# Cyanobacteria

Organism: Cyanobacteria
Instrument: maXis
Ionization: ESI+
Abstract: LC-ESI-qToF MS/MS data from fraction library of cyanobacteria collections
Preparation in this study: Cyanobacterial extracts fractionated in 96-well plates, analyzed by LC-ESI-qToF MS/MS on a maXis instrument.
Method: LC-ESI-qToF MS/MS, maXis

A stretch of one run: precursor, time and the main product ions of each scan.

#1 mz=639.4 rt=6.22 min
(255.0 66)
(283.0 59)
(311.3 56)
(324.1 64)
(324.3 63)
(365.9 61)
(533.8 62)
(553.3 58)
(639.4 999)
(639.5 143)

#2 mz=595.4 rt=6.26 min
(183.1 68)
(186.1 100)
(187.1 61)
(226.9 82)
(234.0 54)
(243.1 58)
(509.3 62)
(544.0 61)
(592.4 67)
(595.4 999)

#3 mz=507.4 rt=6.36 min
(129.0 48)
(141.1 49)
(147.1 48)
(155.1 51)
(226.2 58)
(381.2 46)
(419.9 50)
(507.2 46)
(507.3 145)
(507.3 999)

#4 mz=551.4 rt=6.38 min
(127.0 23)
(215.1 25)
(266.0 25)
(277.0 29)
(282.9 25)
(425.2 29)
(426.2 27)
(481.3 23)
(540.8 34)
(551.4 999)

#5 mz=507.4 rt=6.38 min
(142.1 52)
(155.1 74)
(164.1 49)
(166.1 50)
(171.1 51)
(259.1 94)
(267.3 50)
(381.2 71)
(507.3 86)
(507.3 999)

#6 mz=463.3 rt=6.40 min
(111.0 62)
(215.1 51)
(311.6 87)
(337.2 58)
(377.2 108)
(402.9 63)
(406.6 55)
(412.3 60)
(460.2 54)
(463.3 999)

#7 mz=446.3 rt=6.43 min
(188.9 43)
(205.1 44)
(227.0 47)
(237.2 56)
(311.3 56)
(385.0 45)
(407.9 46)
(409.0 44)
(443.8 54)
(446.2 999)

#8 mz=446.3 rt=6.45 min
(103.9 15)
(351.2 17)
(370.2 16)
(421.5 21)
(443.2 17)
(446.1 23)
(446.2 21)
(446.2 999)
(446.3 20)
(446.4 16)

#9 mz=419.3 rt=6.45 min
(48.3 57)
(107.0 55)
(139.1 63)
(279.1 57)
(315.4 59)
(350.9 57)
(375.3 62)
(419.2 65)
(419.3 999)
(419.6 60)

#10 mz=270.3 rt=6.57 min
(124.9 64)
(159.0 94)
(175.1 60)
(180.9 69)
(201.1 71)
(202.0 59)
(212.4 66)
(247.9 66)
(270.1 63)
(270.3 999)

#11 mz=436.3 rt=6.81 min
(244.0 63)
(320.9 43)
(372.2 49)
(404.7 43)
(433.3 39)
(433.8 57)
(434.3 79)
(436.1 57)
(436.3 999)
(436.4 51)

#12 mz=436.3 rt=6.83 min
(192.9 62)
(239.1 67)
(267.2 68)
(268.2 73)
(272.2 67)
(289.9 63)
(395.4 71)
(396.1 82)
(434.3 81)
(436.3 999)

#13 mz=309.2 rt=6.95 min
(112.6 54)
(212.0 54)
(221.1 68)
(229.1 62)
(247.2 52)
(248.1 58)
(267.0 62)
(300.3 86)
(307.2 127)
(309.2 999)

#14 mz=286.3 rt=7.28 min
(111.1 59)
(135.1 56)
(155.6 53)
(156.1 67)
(260.0 75)
(268.3 92)
(269.2 58)
(271.3 59)
(284.3 146)
(286.3 999)

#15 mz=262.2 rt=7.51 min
(133.0 106)
(161.1 125)
(166.9 209)
(181.0 108)
(197.4 150)
(213.6 139)
(219.1 117)
(220.0 150)
(262.1 125)
(262.2 999)

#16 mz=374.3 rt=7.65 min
(165.0 61)
(204.9 78)
(208.9 61)
(251.1 68)
(296.2 61)
(327.0 67)
(340.7 89)
(350.7 62)
(374.3 999)
(374.4 70)

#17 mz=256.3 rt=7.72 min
(72.4 95)
(139.1 72)
(142.9 78)
(184.9 67)
(189.0 67)
(189.1 67)
(206.9 64)
(219.5 64)
(224.1 66)
(256.3 999)

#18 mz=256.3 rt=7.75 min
(88.1 43)
(115.1 54)
(154.1 42)
(188.0 39)
(222.1 51)
(237.9 42)
(239.1 40)
(240.1 44)
(245.6 41)
(256.3 999)

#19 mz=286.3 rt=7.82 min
(85.1 72)
(103.1 75)
(131.8 79)
(139.1 78)
(226.4 87)
(245.2 65)
(278.2 79)
(284.3 86)
(286.2 66)
(286.3 999)

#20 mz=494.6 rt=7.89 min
(214.9 78)
(220.9 73)
(242.3 95)
(288.9 84)
(292.9 72)
(340.9 80)
(477.1 75)
(480.3 72)
(492.3 98)
(494.6 999)

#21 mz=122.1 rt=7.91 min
(51.8 51)
(94.1 59)
(104.0 56)
(104.9 105)
(106.1 79)
(107.1 110)
(107.3 92)
(121.9 71)
(122.0 77)
(122.1 999)

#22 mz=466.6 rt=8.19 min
(87.3 49)
(117.1 42)
(242.3 54)
(251.2 49)
(332.1 44)
(344.2 49)
(406.2 44)
(463.8 64)
(466.3 49)
(466.5 999)

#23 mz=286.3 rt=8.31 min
(116.1 105)
(121.1 82)
(135.0 96)
(135.1 82)
(154.4 80)
(159.9 77)
(198.5 94)
(245.1 82)
(261.2 91)
(286.3 999)

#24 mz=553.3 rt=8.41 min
(308.9 58)
(333.0 81)
(333.1 62)
(350.0 96)
(419.2 78)
(470.2 69)
(485.8 59)
(489.1 59)
(551.4 220)
(553.3 999)

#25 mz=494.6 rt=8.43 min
(222.9 68)
(226.0 75)
(226.9 72)
(270.3 65)
(271.0 65)
(289.9 77)
(459.8 74)
(478.8 72)
(491.3 68)
(494.6 999)

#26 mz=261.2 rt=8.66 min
(110.7 59)
(200.9 75)
(220.1 78)
(239.1 72)
(240.9 89)
(258.3 120)
(259.1 131)
(259.2 62)
(259.3 80)
(261.1 999)

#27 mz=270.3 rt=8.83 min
(132.6 49)
(135.0 45)
(141.1 46)
(149.1 46)
(150.1 45)
(251.2 44)
(256.7 46)
(270.2 49)
(270.3 999)
(270.3 58)

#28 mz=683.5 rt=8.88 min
(165.0 83)
(201.0 83)
(226.9 79)
(229.0 87)
(312.9 79)
(315.2 79)
(535.2 92)
(613.3 90)
(679.9 122)
(683.4 999)

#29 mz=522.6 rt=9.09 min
(216.9 78)
(333.2 100)
(441.4 69)
(455.3 73)
(477.2 70)
(485.8 73)
(489.5 91)
(519.8 81)
(520.6 130)
(522.6 999)

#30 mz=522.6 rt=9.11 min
(168.5 74)
(229.1 76)
(288.9 71)
(387.0 76)
(476.9 74)
(485.8 74)
(490.3 74)
(491.2 96)
(522.5 78)
(522.6 999)

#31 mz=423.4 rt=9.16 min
(129.0 51)
(222.9 68)
(256.2 55)
(283.2 49)
(288.9 136)
(363.2 54)
(384.2 63)
(404.2 53)
(421.3 55)
(423.3 999)

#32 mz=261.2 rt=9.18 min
(194.1 73)
(199.1 66)
(199.6 79)
(208.7 75)
(217.7 145)
(220.2 74)
(248.1 67)
(259.1 94)
(259.3 81)
(261.1 999)

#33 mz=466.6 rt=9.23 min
(242.3 32)
(354.9 21)
(372.6 21)
(429.4 21)
(463.3 21)
(463.3 37)
(463.8 28)
(466.3 21)
(466.4 21)
(466.5 999)

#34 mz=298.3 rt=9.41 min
(111.1 76)
(123.1 76)
(154.2 63)
(185.9 73)
(206.6 76)
(256.3 999)
(257.3 229)
(258.3 68)
(298.3 121)
(298.3 66)

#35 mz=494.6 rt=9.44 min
(288.9 44)
(362.9 29)
(375.3 27)
(455.3 38)
(463.3 27)
(491.4 28)
(492.3 42)
(492.5 32)
(494.6 999)
(494.7 26)

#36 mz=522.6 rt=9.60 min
(224.1 47)
(270.3 66)
(308.9 37)
(388.8 51)
(454.8 37)
(478.3 39)
(519.8 47)
(520.6 88)
(520.8 42)
(522.6 999)

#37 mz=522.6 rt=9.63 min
(186.9 54)
(207.0 64)
(320.9 62)
(331.2 60)
(438.5 58)
(456.8 73)
(479.3 58)
(480.5 96)
(522.6 999)
(522.7 61)

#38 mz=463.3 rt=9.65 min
(144.0 331)
(185.9 324)
(227.0 303)
(240.3 303)
(242.3 579)
(327.9 338)
(379.1 331)
(393.3 496)
(460.8 365)
(463.3 999)

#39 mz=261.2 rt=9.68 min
(66.6 72)
(118.5 87)
(200.2 72)
(202.1 61)
(218.9 70)
(253.0 61)
(259.1 40)
(259.1 69)
(261.1 114)
(261.1 999)

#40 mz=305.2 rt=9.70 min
(75.1 90)
(121.0 62)
(184.9 88)
(212.2 79)
(303.1 67)
(303.1 134)
(303.1 81)
(305.2 999)
(305.2 65)
(305.2 69)

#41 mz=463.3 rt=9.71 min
(242.0 226)
(242.2 221)
(243.9 204)
(266.0 200)
(327.9 221)
(393.2 235)
(396.9 213)
(436.5 209)
(461.3 304)
(463.3 999)

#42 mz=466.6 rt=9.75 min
(242.3 31)
(243.3 22)
(258.0 27)
(266.0 23)
(373.2 22)
(440.1 21)
(463.3 49)
(464.4 22)
(466.5 32)
(466.5 999)

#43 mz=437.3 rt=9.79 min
(111.5 81)
(159.0 81)
(209.1 91)
(264.3 101)
(266.0 83)
(288.9 93)
(387.5 95)
(389.8 81)
(404.2 83)
(437.2 999)

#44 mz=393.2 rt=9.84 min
(298.3 75)
(327.1 87)
(335.2 63)
(337.0 70)
(358.2 68)
(391.2 68)
(391.3 75)
(393.0 45)
(393.2 999)
(393.3 59)

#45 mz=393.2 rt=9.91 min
(167.0 75)
(213.1 75)
(249.1 63)
(349.3 56)
(351.0 61)
(351.3 66)
(377.3 77)
(391.6 63)
(393.2 999)
(393.3 125)

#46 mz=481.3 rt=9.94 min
(58.1 140)
(164.1 156)
(244.8 124)
(256.3 132)
(368.2 135)
(411.2 165)
(464.5 132)
(481.3 999)
(481.5 450)
(481.6 585)

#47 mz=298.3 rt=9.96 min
(159.0 56)
(184.9 38)
(205.9 91)
(252.9 54)
(283.2 72)
(296.3 64)
(298.3 999)

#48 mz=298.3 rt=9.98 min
(184.9 33)
(205.3 19)
(233.0 23)
(255.1 19)
(257.3 25)
(261.7 23)
(262.0 21)
(279.2 21)
(298.2 22)
(298.3 999)

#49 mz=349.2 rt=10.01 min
(318.7 95)
(347.1 111)
(347.2 53)
(347.5 75)
(349.2 999)

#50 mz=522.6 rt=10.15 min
(184.9 35)
(226.1 46)
(270.3 47)
(270.5 36)
(388.9 66)
(474.3 43)
(485.9 34)
(520.3 57)
(520.6 80)
(522.6 999)

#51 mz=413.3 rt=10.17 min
(133.1 102)
(246.1 66)
(301.1 118)
(348.3 75)
(388.5 70)
(410.5 221)
(411.5 186)
(413.1 75)
(413.2 89)
(413.3 999)

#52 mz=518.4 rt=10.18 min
(176.0 213)
(185.1 205)
(249.1 220)
(305.1 946)
(361.2 642)
(417.3 209)
(473.3 999)
(474.3 444)
(488.3 220)
(518.4 220)

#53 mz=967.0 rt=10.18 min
(226.9 228)
(363.9 119)
(418.8 104)
(430.9 104)
(494.6 999)
(495.3 612)
(495.6 502)
(496.3 372)
(496.6 153)
(966.9 215)

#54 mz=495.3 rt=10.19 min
(159.0 22)
(227.0 190)
(242.3 39)
(270.3 31)
(362.9 60)
(453.8 24)
(493.3 23)
(493.5 58)
(495.3 999)
(495.6 288)

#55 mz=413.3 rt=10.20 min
(109.1 61)
(110.1 62)
(145.1 61)
(177.1 59)
(289.1 67)
(410.3 63)
(410.5 197)
(411.5 206)
(413.1 58)
(413.3 999)

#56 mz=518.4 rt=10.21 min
(243.9 489)
(270.3 482)
(350.2 379)
(361.2 999)
(451.4 958)
(473.3 964)
(474.3 434)
(485.3 400)
(518.4 427)
(518.6 379)

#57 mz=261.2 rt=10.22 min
(148.0 73)
(155.0 50)
(190.9 39)
(192.0 47)
(259.1 95)
(259.2 31)
(259.3 48)
(261.1 999)

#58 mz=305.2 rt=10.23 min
(256.1 61)
(279.1 54)
(297.9 68)
(303.1 154)
(305.2 999)
(305.3 80)

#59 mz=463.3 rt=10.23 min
(226.9 491)
(394.2 482)
(424.3 403)
(428.2 412)
(444.8 421)
(460.8 570)
(460.8 596)
(461.2 456)
(461.3 447)
(463.3 999)

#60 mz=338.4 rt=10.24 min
(163.1 82)
(191.2 75)
(240.2 91)
(265.3 133)
(296.3 85)
(303.3 150)
(321.3 203)
(322.3 153)
(338.2 84)
(338.3 999)

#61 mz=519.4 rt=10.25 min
(239.1 314)
(244.1 320)
(270.3 364)
(282.6 346)
(430.8 346)
(452.4 521)
(453.4 283)
(486.3 308)
(517.2 289)
(517.4 999)

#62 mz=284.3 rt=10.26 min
(111.1 14)
(133.7 16)
(185.0 14)
(225.1 16)
(241.1 16)
(243.9 17)
(245.9 14)
(247.2 14)
(284.2 15)
(284.3 999)

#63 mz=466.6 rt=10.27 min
(129.0 50)
(242.3 118)
(252.9 59)
(266.0 61)
(283.2 59)
(408.3 69)
(463.3 91)
(463.8 130)
(464.3 86)
(466.5 999)

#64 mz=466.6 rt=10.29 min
(283.2 44)
(352.4 38)
(374.3 39)
(427.3 36)
(448.0 36)
(463.3 62)
(463.8 114)
(464.3 67)
(466.5 999)
(466.8 39)

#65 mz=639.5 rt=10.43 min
(159.0 97)
(227.0 239)
(271.0 103)
(271.2 114)
(431.9 127)
(498.9 97)
(569.3 99)
(570.3 112)
(596.9 97)
(639.4 999)

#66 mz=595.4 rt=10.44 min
(153.5 114)
(173.1 112)
(320.9 149)
(388.8 106)
(430.9 114)
(525.3 126)
(526.3 216)
(531.1 106)
(595.2 110)
(595.4 999)

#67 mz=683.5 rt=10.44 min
(130.0 106)
(162.9 89)
(177.1 87)
(227.0 115)
(228.0 87)
(253.1 97)
(396.8 97)
(613.3 130)
(683.4 999)
(683.5 108)

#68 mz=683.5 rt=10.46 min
(150.1 97)
(159.0 142)
(266.0 90)
(362.9 94)
(527.2 92)
(613.3 111)
(614.3 101)
(681.4 109)
(681.4 94)
(683.4 999)

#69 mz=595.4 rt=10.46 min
(159.0 137)
(184.9 104)
(227.0 120)
(231.1 119)
(252.9 113)
(294.9 174)
(509.3 102)
(525.3 234)
(526.3 104)
(595.4 999)

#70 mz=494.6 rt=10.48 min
(159.0 39)
(226.9 232)
(242.3 46)
(288.9 36)
(362.9 32)
(427.3 24)
(463.3 39)
(492.5 61)
(494.3 26)
(494.6 999)

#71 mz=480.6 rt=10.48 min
(148.3 43)
(226.9 58)
(229.0 41)
(254.3 59)
(256.3 43)
(256.3 48)
(393.2 43)
(411.7 47)
(441.3 48)
(480.6 999)

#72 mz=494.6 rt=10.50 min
(159.0 63)
(227.0 137)
(270.3 59)
(287.2 31)
(362.9 50)
(491.3 37)
(492.3 43)
(492.6 77)
(492.8 38)
(494.6 999)

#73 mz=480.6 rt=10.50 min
(107.0 45)
(244.3 41)
(254.3 58)
(257.3 41)
(309.2 36)
(359.2 42)
(441.3 56)
(464.5 46)
(478.3 38)
(480.5 999)

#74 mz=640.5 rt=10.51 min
(109.1 242)
(256.9 209)
(283.3 217)
(293.2 226)
(319.1 213)
(553.3 272)
(565.9 284)
(569.3 418)
(575.3 213)
(640.4 999)

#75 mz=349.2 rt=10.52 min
(125.1 63)
(160.0 67)
(307.3 64)
(311.1 63)
(327.1 61)
(347.1 49)
(347.2 79)
(349.2 999)
(349.3 70)
(349.3 64)

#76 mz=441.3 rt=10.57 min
(94.4 80)
(227.0 161)
(238.9 75)
(269.3 83)
(308.9 78)
(371.2 89)
(381.2 73)
(406.2 87)
(438.3 81)
(441.3 999)

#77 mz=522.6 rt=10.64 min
(184.9 31)
(185.9 21)
(252.0 21)
(275.1 22)
(321.9 23)
(442.3 21)
(490.3 20)
(492.3 21)
(520.6 86)
(522.6 999)

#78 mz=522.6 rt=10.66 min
(184.9 37)
(270.3 46)
(278.1 17)
(320.9 41)
(441.3 27)
(518.3 19)
(520.6 46)
(522.3 26)
(522.3 22)
(522.6 999)

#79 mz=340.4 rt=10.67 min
(72.0 56)
(135.0 50)
(282.1 55)
(298.8 55)
(301.1 60)
(338.4 109)
(340.1 60)
(340.1 68)
(340.2 98)
(340.4 999)

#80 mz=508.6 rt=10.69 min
(215.0 59)
(215.1 54)
(226.9 58)
(232.1 60)
(306.9 129)
(421.2 62)
(441.3 253)
(442.3 58)
(508.3 129)
(508.6 999)

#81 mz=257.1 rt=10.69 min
(184.1 65)
(233.9 70)
(242.2 58)
(253.0 53)
(257.1 999)

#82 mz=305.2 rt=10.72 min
(76.6 53)
(189.1 41)
(216.1 39)
(252.0 49)
(291.2 69)
(303.1 113)
(305.2 999)

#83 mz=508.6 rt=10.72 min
(155.1 64)
(173.1 54)
(227.0 99)
(270.3 71)
(305.2 53)
(441.3 576)
(442.3 155)
(443.3 63)
(508.3 155)
(508.6 999)

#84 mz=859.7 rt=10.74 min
(227.0 46)
(266.0 27)
(315.2 49)
(359.9 26)
(441.3 999)
(442.3 333)
(443.3 30)
(444.3 25)
(859.5 105)

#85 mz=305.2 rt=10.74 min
(212.0 58)
(235.2 46)
(237.1 50)
(238.9 49)
(303.2 103)
(305.2 999)

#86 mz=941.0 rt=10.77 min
(227.0 323)
(269.1 144)
(312.8 118)
(362.9 120)
(498.9 126)
(520.6 148)
(522.6 999)
(523.6 443)
(524.6 229)
(525.4 196)

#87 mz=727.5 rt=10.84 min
(156.7 102)
(227.0 214)
(233.1 94)
(252.9 107)
(317.9 102)
(373.2 93)
(385.2 142)
(652.2 93)
(685.4 98)
(727.5 999)

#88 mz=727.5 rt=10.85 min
(159.0 86)
(201.0 108)
(226.9 157)
(309.2 108)
(320.9 111)
(441.3 108)
(592.8 99)
(685.4 130)
(725.4 107)
(727.5 999)

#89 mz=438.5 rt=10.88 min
(50.5 34)
(165.0 35)
(216.0 36)
(226.9 40)
(242.3 39)
(254.6 34)
(315.2 61)
(350.3 37)
(438.2 180)
(438.5 999)

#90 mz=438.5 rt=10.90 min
(68.8 28)
(149.0 27)
(161.2 29)
(214.3 27)
(281.3 30)
(315.2 45)
(435.3 37)
(438.2 90)
(438.3 27)
(438.5 999)

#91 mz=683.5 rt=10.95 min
(127.0 100)
(165.0 93)
(209.0 161)
(226.9 191)
(362.9 139)
(566.9 91)
(613.3 227)
(680.4 98)
(681.4 102)
(683.4 999)

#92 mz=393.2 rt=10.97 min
(108.1 48)
(159.0 86)
(178.0 46)
(218.1 50)
(228.0 60)
(230.9 46)
(300.9 51)
(327.2 45)
(391.2 78)
(393.2 999)

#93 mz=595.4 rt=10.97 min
(104.8 121)
(108.8 107)
(159.0 184)
(226.9 119)
(294.9 106)
(388.8 113)
(492.5 111)
(553.4 156)
(592.6 114)
(595.4 999)

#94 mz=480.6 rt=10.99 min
(61.4 27)
(163.1 26)
(242.9 24)
(270.3 27)
(441.3 260)
(442.3 103)
(477.3 36)
(477.5 25)
(478.5 30)
(480.6 999)

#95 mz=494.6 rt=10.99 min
(227.0 620)
(294.9 77)
(452.5 125)
(455.3 446)
(456.3 206)
(491.3 99)
(492.3 95)
(492.6 97)
(492.8 84)
(494.6 999)

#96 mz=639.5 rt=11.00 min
(127.0 73)
(159.0 86)
(227.0 103)
(261.1 78)
(311.3 101)
(419.2 72)
(516.9 72)
(569.3 115)
(637.3 90)
(639.4 999)

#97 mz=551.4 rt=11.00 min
(130.0 129)
(166.1 84)
(199.1 88)
(227.0 99)
(425.2 81)
(481.3 140)
(482.3 85)
(528.0 85)
(551.4 999)
(551.6 122)

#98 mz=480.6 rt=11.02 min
(95.1 22)
(133.1 26)
(215.7 23)
(293.2 29)
(409.9 24)
(441.3 211)
(442.3 73)
(477.3 37)
(480.2 31)
(480.6 999)

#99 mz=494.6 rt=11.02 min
(116.7 42)
(159.0 48)
(227.0 180)
(362.9 46)
(452.5 65)
(455.3 398)
(456.3 107)
(463.3 67)
(492.2 52)
(494.6 999)

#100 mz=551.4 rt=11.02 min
(106.1 96)
(199.1 101)
(227.0 111)
(467.2 124)
(481.3 262)
(482.3 105)
(488.3 97)
(549.3 97)
(551.4 999)
(551.6 124)

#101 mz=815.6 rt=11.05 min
(159.0 144)
(227.0 365)
(266.0 148)
(362.9 128)
(385.2 115)
(430.9 117)
(455.3 274)
(566.9 163)
(815.5 999)
(815.8 111)

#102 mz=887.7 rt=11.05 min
(159.0 117)
(227.0 333)
(298.0 113)
(362.9 108)
(388.9 91)
(438.5 120)
(455.3 999)
(456.3 330)
(457.3 107)
(466.5 123)

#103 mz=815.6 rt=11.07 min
(226.9 180)
(266.0 94)
(343.0 89)
(430.9 107)
(438.5 137)
(455.3 144)
(469.9 89)
(542.9 139)
(796.4 100)
(815.5 999)

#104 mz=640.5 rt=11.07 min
(227.0 239)
(231.1 176)
(283.3 218)
(336.9 182)
(401.9 230)
(569.3 179)
(570.3 215)
(638.7 170)
(640.4 999)
(640.6 300)

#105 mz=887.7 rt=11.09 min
(227.0 309)
(365.1 70)
(430.9 80)
(438.5 93)
(455.3 999)
(456.3 214)
(524.3 75)
(529.0 71)
(811.8 68)
(816.5 80)

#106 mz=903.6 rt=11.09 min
(227.0 999)
(362.9 179)
(455.3 177)
(469.3 142)
(498.9 248)
(566.9 134)
(634.9 151)
(702.9 144)
(770.8 195)
(903.6 370)

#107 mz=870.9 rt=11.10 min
(159.0 163)
(227.0 555)
(362.9 285)
(430.9 193)
(438.5 999)
(439.5 266)
(441.3 747)
(442.3 210)
(455.3 578)
(456.3 212)

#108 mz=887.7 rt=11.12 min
(163.1 91)
(227.0 228)
(271.0 91)
(430.9 130)
(438.5 135)
(455.3 999)
(456.3 268)
(583.9 111)
(592.8 88)
(887.5 152)

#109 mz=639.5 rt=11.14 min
(217.1 54)
(227.0 114)
(245.1 64)
(283.3 100)
(301.0 55)
(310.3 68)
(334.0 59)
(569.3 72)
(571.3 57)
(639.4 999)

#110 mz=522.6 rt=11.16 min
(270.3 30)
(306.9 19)
(320.9 38)
(388.8 41)
(406.9 19)
(455.3 72)
(520.3 26)
(520.6 52)
(522.3 22)
(522.6 999)

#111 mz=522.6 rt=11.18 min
(184.9 28)
(270.3 20)
(270.3 29)
(320.9 19)
(455.3 65)
(456.3 21)
(456.8 24)
(520.6 41)
(522.5 28)
(522.6 999)

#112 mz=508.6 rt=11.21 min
(278.0 43)
(344.1 46)
(438.2 56)
(441.3 75)
(505.2 65)
(505.3 54)
(505.4 45)
(505.5 51)
(508.3 173)
(508.6 999)

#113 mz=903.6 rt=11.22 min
(159.0 181)
(227.0 654)
(294.9 222)
(362.9 240)
(455.3 132)
(498.9 146)
(634.9 162)
(770.8 185)
(903.4 999)
(903.6 333)

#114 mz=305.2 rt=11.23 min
(84.8 43)
(212.2 40)
(216.2 37)
(256.9 37)
(265.1 45)
(267.1 33)
(303.1 66)
(303.2 56)
(305.1 34)
(305.2 999)

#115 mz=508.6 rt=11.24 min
(227.0 40)
(381.2 45)
(421.2 41)
(441.3 92)
(442.3 50)
(469.3 48)
(506.3 55)
(506.6 43)
(508.3 107)
(508.6 999)

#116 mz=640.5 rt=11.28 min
(108.1 554)
(229.0 206)
(283.3 290)
(284.3 228)
(296.3 195)
(569.3 286)
(607.4 235)
(638.6 220)
(640.4 999)
(640.6 228)

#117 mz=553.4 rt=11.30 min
(441.2 58)
(497.3 999)
(497.3 66)
(498.3 301)
(499.3 77)
(550.6 83)
(550.7 47)
(551.4 417)
(551.6 80)
(553.3 87)

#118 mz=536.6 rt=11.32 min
(227.0 169)
(266.0 125)
(284.3 113)
(296.3 54)
(469.3 63)
(494.5 61)
(507.3 49)
(534.4 50)
(534.6 48)
(536.6 999)
